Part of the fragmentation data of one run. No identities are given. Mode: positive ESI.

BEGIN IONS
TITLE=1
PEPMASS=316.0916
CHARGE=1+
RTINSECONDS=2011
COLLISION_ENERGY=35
250.307 5
298.267 100
END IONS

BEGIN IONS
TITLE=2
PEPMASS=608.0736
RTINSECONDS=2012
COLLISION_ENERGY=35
350.104 6
353.071 8
363.202 9
367.897 14
395.216 100
396.246 21
426.953 16
441.312 7
441.969 63
515.999 5
561.052 11
575.361 5
576.051 9
577.074 5
588.877 6
590.018 97
591.380 5
592.035 22
END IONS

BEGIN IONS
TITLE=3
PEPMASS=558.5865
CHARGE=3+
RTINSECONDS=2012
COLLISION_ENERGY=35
456.378 11
457.172 3
462.369 87
463.067 4
465.782 15
471.689 100
472.350 7
503.309 17
509.247 7
537.369 4
543.989 4
546.502 14
547.123 18
583.301 4
706.943 5
END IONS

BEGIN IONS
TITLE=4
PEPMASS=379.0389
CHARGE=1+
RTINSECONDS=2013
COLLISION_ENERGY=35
310.003 30
310.978 100
END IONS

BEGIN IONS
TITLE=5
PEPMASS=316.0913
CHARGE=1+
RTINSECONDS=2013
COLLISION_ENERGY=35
212.269 17
242.213 3
280.277 22
298.266 100
END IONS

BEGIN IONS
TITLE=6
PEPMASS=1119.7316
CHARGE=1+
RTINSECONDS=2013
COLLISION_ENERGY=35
722.422 31
825.661 5
896.590 21
1052.579 29
1068.628 100
1070.458 20
1073.825 7
1105.110 10
END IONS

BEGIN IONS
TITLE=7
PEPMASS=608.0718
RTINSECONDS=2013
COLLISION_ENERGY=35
363.180 7
367.896 5
395.197 100
396.264 25
427.012 6
441.951 27
561.075 5
575.265 4
576.075 4
577.106 3
589.335 3
590.078 34
591.397 4
592.027 9
END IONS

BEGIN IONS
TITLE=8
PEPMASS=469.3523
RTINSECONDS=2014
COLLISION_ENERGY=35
247.011 14
313.729 4
338.911 21
353.106 9
354.230 5
369.205 7
378.909 21
381.227 7
407.793 5
423.116 14
425.024 56
426.017 20
427.689 9
450.886 17
451.522 7
452.956 100
453.935 56
460.166 7
END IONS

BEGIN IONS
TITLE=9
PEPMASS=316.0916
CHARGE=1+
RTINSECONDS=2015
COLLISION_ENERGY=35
250.255 5
262.307 3
298.292 100
END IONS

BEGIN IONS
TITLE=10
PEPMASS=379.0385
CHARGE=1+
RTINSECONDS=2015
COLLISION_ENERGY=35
309.982 32
310.961 100
END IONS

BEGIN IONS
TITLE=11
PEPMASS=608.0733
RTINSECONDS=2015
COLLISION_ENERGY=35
349.884 8
353.146 10
363.331 8
368.007 9
395.231 100
396.248 22
427.057 16
441.333 8
441.943 66
447.961 3
515.936 4
561.186 9
575.241 4
575.945 10
577.058 10
590.010 88
591.077 5
591.953 22
END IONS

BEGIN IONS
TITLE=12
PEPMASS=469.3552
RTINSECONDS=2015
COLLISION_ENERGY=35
245.138 5
291.119 6
338.940 12
353.066 8
354.088 6
355.001 11
378.933 16
395.983 6
424.966 63
426.025 27
437.361 6
438.900 4
450.667 10
451.324 5
452.910 100
453.918 59
454.783 17
459.802 11
END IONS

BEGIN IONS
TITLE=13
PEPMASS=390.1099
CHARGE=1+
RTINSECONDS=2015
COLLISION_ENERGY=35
263.082 10
271.257 11
296.685 12
298.164 25
300.189 10
307.943 100
321.992 31
339.257 11
343.248 26
344.214 19
346.087 33
348.404 13
349.122 12
366.831 11
371.308 47
372.311 58
374.966 16
375.906 17
END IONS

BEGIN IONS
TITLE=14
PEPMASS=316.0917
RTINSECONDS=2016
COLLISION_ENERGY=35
212.267 14
242.305 4
250.287 5
262.221 3
280.302 22
298.319 100
END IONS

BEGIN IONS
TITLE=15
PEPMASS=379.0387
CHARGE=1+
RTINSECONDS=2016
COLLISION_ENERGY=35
310.039 40
310.976 100
END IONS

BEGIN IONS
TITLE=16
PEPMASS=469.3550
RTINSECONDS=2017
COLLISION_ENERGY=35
247.102 11
338.880 21
352.943 7
355.268 16
372.276 5
378.819 21
395.263 4
411.136 4
423.053 6
424.954 42
426.005 21
427.966 14
448.676 5
451.134 14
452.911 100
454.005 56
455.082 7
467.142 5
END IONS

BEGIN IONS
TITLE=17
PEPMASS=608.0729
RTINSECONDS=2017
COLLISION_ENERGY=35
350.008 4
352.942 4
363.211 9
364.310 3
367.792 7
395.217 100
396.300 29
426.982 9
441.919 43
515.900 3
560.942 4
575.273 4
576.032 7
577.098 4
589.918 49
592.044 10
END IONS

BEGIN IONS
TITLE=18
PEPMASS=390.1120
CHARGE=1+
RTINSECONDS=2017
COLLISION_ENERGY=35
216.906 11
233.138 10
272.188 10
292.164 16
297.948 27
307.358 17
307.977 100
321.906 36
344.146 28
346.020 17
347.103 13
358.251 13
370.223 11
371.399 19
372.434 55
373.364 13
376.264 10
384.065 9
END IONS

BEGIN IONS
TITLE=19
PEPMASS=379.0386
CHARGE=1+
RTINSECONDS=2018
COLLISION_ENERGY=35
310.055 38
310.962 100
END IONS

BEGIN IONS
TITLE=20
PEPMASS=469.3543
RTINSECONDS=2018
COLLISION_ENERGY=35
241.124 7
247.121 10
338.940 27
354.811 12
378.942 24
395.818 6
415.018 5
422.100 5
423.226 13
424.987 67
426.085 20
428.046 13
437.035 7
440.850 6
451.234 19
452.962 100
453.909 63
454.790 8
END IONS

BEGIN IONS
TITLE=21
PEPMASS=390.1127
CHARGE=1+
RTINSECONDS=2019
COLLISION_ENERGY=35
164.098 15
262.230 11
298.133 21
302.347 11
308.128 100
315.284 10
321.853 15
334.039 16
341.272 9
344.050 30
345.085 14
348.872 8
358.707 9
362.060 13
366.258 12
372.246 31
375.041 19
376.052 10
END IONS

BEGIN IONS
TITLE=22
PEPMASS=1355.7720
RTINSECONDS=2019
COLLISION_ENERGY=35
487.103 28
505.065 71
556.518 70
668.153 100
781.048 62
781.923 34
1064.351 46
1095.017 41
1133.174 48
1198.944 75
1199.651 22
1223.775 21
1239.238 33
1275.738 22
1287.231 47
1295.407 46
1296.556 24
1313.555 21
END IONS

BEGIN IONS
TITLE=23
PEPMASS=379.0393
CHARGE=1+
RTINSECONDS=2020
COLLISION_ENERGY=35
310.018 36
310.992 100
END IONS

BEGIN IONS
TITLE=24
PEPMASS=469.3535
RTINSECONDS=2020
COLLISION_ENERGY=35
241.082 10
247.054 7
259.042 7
272.865 6
290.963 9
338.900 53
345.986 6
355.201 9
376.948 9
378.934 31
423.101 15
425.023 51
426.002 46
451.107 33
452.824 100
453.862 67
454.992 11
460.443 10
END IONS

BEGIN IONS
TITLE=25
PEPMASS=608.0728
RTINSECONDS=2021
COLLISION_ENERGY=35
353.079 4
363.137 9
367.804 5
395.190 100
396.219 23
427.006 7
441.947 32
561.005 4
575.402 4
576.170 4
577.185 4
590.033 42
591.970 9
END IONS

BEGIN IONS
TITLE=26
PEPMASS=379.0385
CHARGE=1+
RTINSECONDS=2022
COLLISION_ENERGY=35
309.994 31
310.945 100
END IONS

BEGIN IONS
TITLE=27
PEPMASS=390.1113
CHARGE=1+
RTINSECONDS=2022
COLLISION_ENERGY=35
256.111 18
284.201 10
296.909 17
297.957 86
308.030 100
321.977 27
344.323 27
349.163 19
362.060 12
364.053 19
369.996 10
371.139 30
372.301 78
374.182 14
375.207 15
376.033 17
380.440 25
381.653 12
END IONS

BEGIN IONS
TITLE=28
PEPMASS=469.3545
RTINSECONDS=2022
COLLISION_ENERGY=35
241.020 6
247.051 9
290.970 6
338.966 60
353.210 8
355.121 8
370.948 7
378.991 20
423.126 13
424.940 46
426.070 30
427.941 10
441.059 5
450.713 8
452.951 100
453.945 71
454.972 8
459.979 4
END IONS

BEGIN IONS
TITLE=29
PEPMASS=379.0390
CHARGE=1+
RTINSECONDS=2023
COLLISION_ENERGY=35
310.111 40
311.021 100
END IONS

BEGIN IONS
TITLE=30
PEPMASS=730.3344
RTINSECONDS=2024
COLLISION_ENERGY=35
298.319 4
316.327 100
END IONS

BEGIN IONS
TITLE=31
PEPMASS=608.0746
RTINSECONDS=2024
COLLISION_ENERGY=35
363.206 8
367.808 4
395.209 100
396.201 23
427.047 4
441.984 22
561.060 5
576.082 4
577.128 3
590.012 29
591.381 3
592.207 5
END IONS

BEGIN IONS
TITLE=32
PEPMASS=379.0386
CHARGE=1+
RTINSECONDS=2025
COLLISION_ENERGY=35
310.008 31
310.982 100
END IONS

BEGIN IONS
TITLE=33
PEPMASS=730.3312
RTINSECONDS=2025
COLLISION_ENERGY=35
298.368 6
316.268 100
END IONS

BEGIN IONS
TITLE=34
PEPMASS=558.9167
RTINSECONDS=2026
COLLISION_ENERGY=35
456.381 10
462.455 100
465.886 14
471.458 74
472.081 59
497.535 4
503.469 24
509.406 12
537.780 5
541.008 4
543.100 4
543.912 3
546.406 6
547.020 24
END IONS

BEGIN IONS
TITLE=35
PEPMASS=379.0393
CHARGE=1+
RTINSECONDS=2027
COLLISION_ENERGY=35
309.978 33
310.968 100
END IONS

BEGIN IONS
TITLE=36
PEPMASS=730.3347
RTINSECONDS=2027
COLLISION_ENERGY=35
298.319 7
316.287 100
END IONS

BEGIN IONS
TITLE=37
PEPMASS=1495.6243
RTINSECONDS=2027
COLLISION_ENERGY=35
1068.696 100
1097.725 59
1134.996 26
1182.133 34
1463.802 21
END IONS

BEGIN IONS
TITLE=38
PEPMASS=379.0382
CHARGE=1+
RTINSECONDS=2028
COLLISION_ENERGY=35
310.141 48
311.014 100
END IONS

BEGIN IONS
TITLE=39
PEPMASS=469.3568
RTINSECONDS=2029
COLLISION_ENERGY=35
241.073 13
247.085 11
290.839 7
338.893 54
355.012 13
356.060 6
378.964 19
411.212 9
423.178 15
424.966 61
426.130 22
427.812 10
428.420 9
442.062 10
451.126 19
452.954 100
453.933 56
454.960 12
END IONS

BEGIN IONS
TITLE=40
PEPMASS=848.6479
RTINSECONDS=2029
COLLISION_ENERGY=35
670.515 5
703.693 4
708.840 3
727.341 3
730.066 4
730.832 4
742.553 6
758.403 10
759.160 12
765.785 6
803.913 3
808.396 100
809.593 5
815.234 7
826.490 4
832.466 3
END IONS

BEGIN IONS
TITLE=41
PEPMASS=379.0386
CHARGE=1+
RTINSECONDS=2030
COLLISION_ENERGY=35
310.039 39
310.965 100
END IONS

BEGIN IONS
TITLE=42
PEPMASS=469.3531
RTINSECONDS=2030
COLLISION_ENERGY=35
241.003 10
308.922 4
338.260 13
338.966 54
353.186 7
354.950 7
371.325 4
379.029 22
379.886 5
412.427 7
423.081 14
424.921 64
426.012 21
427.809 6
451.210 24
452.981 100
454.017 64
455.059 6
END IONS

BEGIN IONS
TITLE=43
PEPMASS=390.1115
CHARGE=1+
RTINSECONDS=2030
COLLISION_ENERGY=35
133.007 13
281.241 13
292.287 13
298.071 20
300.354 17
307.765 100
322.246 21
333.388 29
334.054 13
344.157 35
345.986 15
348.184 22
361.102 21
361.987 18
371.325 54
372.264 70
373.057 23
380.791 22
END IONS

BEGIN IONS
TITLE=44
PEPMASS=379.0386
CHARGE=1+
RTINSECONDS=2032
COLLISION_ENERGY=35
310.015 31
310.981 100
END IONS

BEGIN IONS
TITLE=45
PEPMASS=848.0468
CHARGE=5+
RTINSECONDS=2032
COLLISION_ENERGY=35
758.331 7
803.366 4
804.639 7
808.250 59
809.184 3
832.055 4
907.074 5
907.768 7
957.660 6
1005.541 9
1010.026 100
1014.346 5
1062.039 3
END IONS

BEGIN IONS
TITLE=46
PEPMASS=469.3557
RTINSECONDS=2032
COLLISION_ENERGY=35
241.127 7
247.172 7
273.028 5
291.224 5
338.893 43
353.161 4
355.113 5
378.892 17
423.287 5
424.427 8
425.073 37
426.054 13
447.698 8
451.094 26
452.942 100
453.992 49
455.091 4
459.813 5
END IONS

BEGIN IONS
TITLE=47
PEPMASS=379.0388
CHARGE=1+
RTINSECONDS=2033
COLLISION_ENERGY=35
309.967 35
310.963 100
END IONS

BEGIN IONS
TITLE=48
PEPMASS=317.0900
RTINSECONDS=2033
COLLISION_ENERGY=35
242.303 9
262.268 5
280.272 32
298.294 100
299.334 21
END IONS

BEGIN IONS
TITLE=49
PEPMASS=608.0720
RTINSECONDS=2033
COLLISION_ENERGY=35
350.090 6
353.058 8
363.179 11
367.733 12
395.204 100
396.211 23
426.939 15
441.938 59
516.007 4
561.000 10
576.013 9
577.111 6
590.034 74
591.225 3
592.055 17
END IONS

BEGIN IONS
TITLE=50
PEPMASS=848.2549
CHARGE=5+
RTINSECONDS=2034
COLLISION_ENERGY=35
758.308 6
759.023 4
808.299 53
907.796 6
1005.584 7
1010.072 100
1011.104 4
END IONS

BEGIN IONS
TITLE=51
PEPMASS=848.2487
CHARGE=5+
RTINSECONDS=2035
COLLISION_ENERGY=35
758.352 11
759.068 4
804.413 9
808.193 66
809.137 7
907.179 8
957.723 5
999.051 3
1005.309 10
1005.938 3
1009.404 9
1010.028 100
1011.032 4
1014.172 9
1056.030 3
1062.022 3
END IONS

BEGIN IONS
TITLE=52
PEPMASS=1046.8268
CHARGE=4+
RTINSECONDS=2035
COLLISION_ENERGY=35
871.545 55
898.604 46
907.756 24
915.394 17
957.759 49
962.551 21
992.349 92
996.574 100
1077.337 18
1120.563 19
1134.775 36
1149.141 39
1177.521 53
1204.387 27
1256.776 29
1257.813 17
1323.044 40
1328.447 54
END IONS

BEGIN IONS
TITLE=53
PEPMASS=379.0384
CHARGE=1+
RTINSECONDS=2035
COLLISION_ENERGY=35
309.998 31
310.988 100
END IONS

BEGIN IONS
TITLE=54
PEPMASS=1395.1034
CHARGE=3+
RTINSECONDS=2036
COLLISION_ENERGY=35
1204.263 3
1322.428 6
1328.345 100
1805.790 10
1806.496 3
1849.744 5
1992.025 3
END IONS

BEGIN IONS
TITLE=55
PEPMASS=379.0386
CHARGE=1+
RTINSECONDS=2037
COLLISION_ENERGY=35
310.000 29
310.956 100
END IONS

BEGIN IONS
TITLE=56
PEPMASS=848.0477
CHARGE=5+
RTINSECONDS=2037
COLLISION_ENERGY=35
758.496 12
804.401 5
808.130 65
832.018 3
907.236 9
1005.478 13
1009.414 10
1010.097 100
1014.140 6
END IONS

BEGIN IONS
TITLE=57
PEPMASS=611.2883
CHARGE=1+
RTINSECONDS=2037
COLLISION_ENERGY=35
195.071 15
196.036 5
236.091 7
365.204 7
366.249 12
368.228 5
369.278 12
397.256 51
398.289 97
399.254 17
436.165 6
437.132 13
448.201 37
449.199 100
450.273 23
578.281 30
579.257 11
593.160 8
END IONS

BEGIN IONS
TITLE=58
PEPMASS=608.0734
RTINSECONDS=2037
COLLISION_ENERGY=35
350.032 7
353.087 8
363.286 7
367.716 12
395.211 100
396.343 27
427.048 15
441.919 70
516.065 5
561.159 11
575.405 5
576.109 10
577.080 6
589.485 8
590.112 76
591.349 5
592.046 19
END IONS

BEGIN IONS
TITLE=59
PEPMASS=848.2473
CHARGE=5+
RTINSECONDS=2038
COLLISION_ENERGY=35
758.388 7
759.028 3
804.259 5
808.278 63
809.401 4
907.350 12
926.605 3
957.706 5
1005.522 11
1010.080 100
1014.240 3
END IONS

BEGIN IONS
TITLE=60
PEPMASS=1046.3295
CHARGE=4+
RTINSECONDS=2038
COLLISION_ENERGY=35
367.063 10
784.520 15
834.960 9
928.966 10
991.877 70
996.209 64
996.809 19
997.433 11
1028.502 20
1031.240 9
1134.405 12
1149.224 10
1149.928 13
1221.648 14
1222.386 11
1256.454 45
1283.195 13
1328.408 100
END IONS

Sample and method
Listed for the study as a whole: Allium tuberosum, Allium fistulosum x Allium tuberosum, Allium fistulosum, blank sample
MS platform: LTQ-FT (Thermo Fisher Scientific)
Run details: organism: Allium fistulosum; tissue: leaf; cultivar: Nissatonegi
Data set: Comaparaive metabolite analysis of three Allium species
